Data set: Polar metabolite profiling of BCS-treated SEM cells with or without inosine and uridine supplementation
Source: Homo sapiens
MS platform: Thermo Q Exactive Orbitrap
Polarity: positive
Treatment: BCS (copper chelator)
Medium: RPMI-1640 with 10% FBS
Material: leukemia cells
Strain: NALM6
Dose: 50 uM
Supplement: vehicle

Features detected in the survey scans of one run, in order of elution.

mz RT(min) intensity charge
627.077 1.92 4.1e5 -
741.527 1.92 3.2e5 -
689.956 1.94 8.5e5 -
512.845 1.94 7.5e5 -
647.084 1.94 7.5e5 -
761.514 1.94 6.6e5 -
742.571 1.94 5.5e5 -
612.402 1.94 5.4e5 -
769.509 1.94 5.0e5 -
482.332 1.94 4.7e5 -
875.061 1.94 4.6e5 -
856.583 1.96 8.0e5 -
798.596 1.96 6.8e5 -
771.568 1.96 6.7e5 -
815.514 1.96 6.7e5 -
625.896 1.96 6.1e5 -
504.346 1.96 5.4e5 -
647.753 1.96 4.2e5 -
695.471 1.96 3.5e5 -
84.285 1.98 9.2e5 -
661.423 1.98 9.1e5 2
787.008 1.98 9.0e5 -
342.191 1.98 8.9e5 -
831.036 1.98 8.0e5 2
760.509 1.98 7.4e5 -
597.727 1.98 7.1e5 -
882.603 1.98 7.0e5 -
639.410 1.98 6.7e5 -
426.305 1.98 6.4e5 -
940.099 1.98 6.4e5 -
678.470 1.98 6.0e5 -
772.619 1.98 5.7e5 -
764.556 1.98 5.6e5 -
89.953 1.98 5.3e5 -
878.604 1.98 5.2e5 -
583.052 1.98 4.9e5 -
85.394 1.98 4.3e5 -
797.622 2.00 9.2e5 -
711.969 2.00 9.0e5 -
742.983 2.00 8.6e5 -
918.085 2.00 7.5e5 -
689.557 2.00 7.3e5 -
125.000 2.00 7.2e5 -
578.382 2.00 6.5e5 -
150.027 2.00 6.1e5 -
87.063 2.00 6.0e5 -
81.505 2.00 4.4e5 -
448.319 2.00 3.9e5 -
793.501 2.01 9.2e5 -
843.545 2.01 8.5e5 2
740.521 2.01 8.4e5 -
352.160 2.01 8.3e5 -
748.525 2.01 8.0e5 1
704.521 2.01 7.6e5 1
762.522 2.01 7.5e5 -
87.511 2.01 7.3e5 -
801.498 2.01 7.2e5 2
742.535 2.01 6.5e5 -
888.075 2.01 6.1e5 2
774.483 2.01 5.9e5 -
816.017 2.01 5.8e5 -
824.014 2.01 5.7e5 -
614.446 2.01 5.6e5 -
699.470 2.01 5.6e5 -
747.498 2.01 5.3e5 -
818.606 2.01 5.2e5 -
778.571 2.01 5.1e5 -
87.175 2.01 4.6e5 -
770.010 2.01 4.4e5 -
81.618 2.01 4.3e5 -
690.541 2.01 3.9e5 -
811.666 2.03 9.2e5 -
299.161 2.03 8.8e5 -
618.401 2.03 8.3e5 -
78.174 2.03 8.2e5 -
625.394 2.03 7.8e5 -
822.538 2.03 7.8e5 -
470.332 2.03 7.6e5 -
666.435 2.03 7.5e5 -
896.573 2.03 7.4e5 -
556.369 2.03 7.4e5 -
686.430 2.03 7.0e5 -
84.507 2.03 6.9e5 -
726.535 2.03 6.5e5 -
963.626 2.03 6.0e5 -
515.007 2.03 5.9e5 -
818.508 2.03 5.9e5 -
457.303 2.03 5.8e5 -
792.024 2.03 5.8e5 -
538.520 2.03 5.6e5 -
587.889 2.03 5.0e5 -
771.606 2.03 4.5e5 -
779.987 2.05 9.0e5 -
683.937 2.05 8.9e5 -
400.253 2.05 8.6e5 -
754.569 2.05 7.2e5 -
601.372 2.05 6.6e5 -
87.623 2.05 6.4e5 -
846.538 2.05 6.3e5 -
738.541 2.05 5.6e5 -
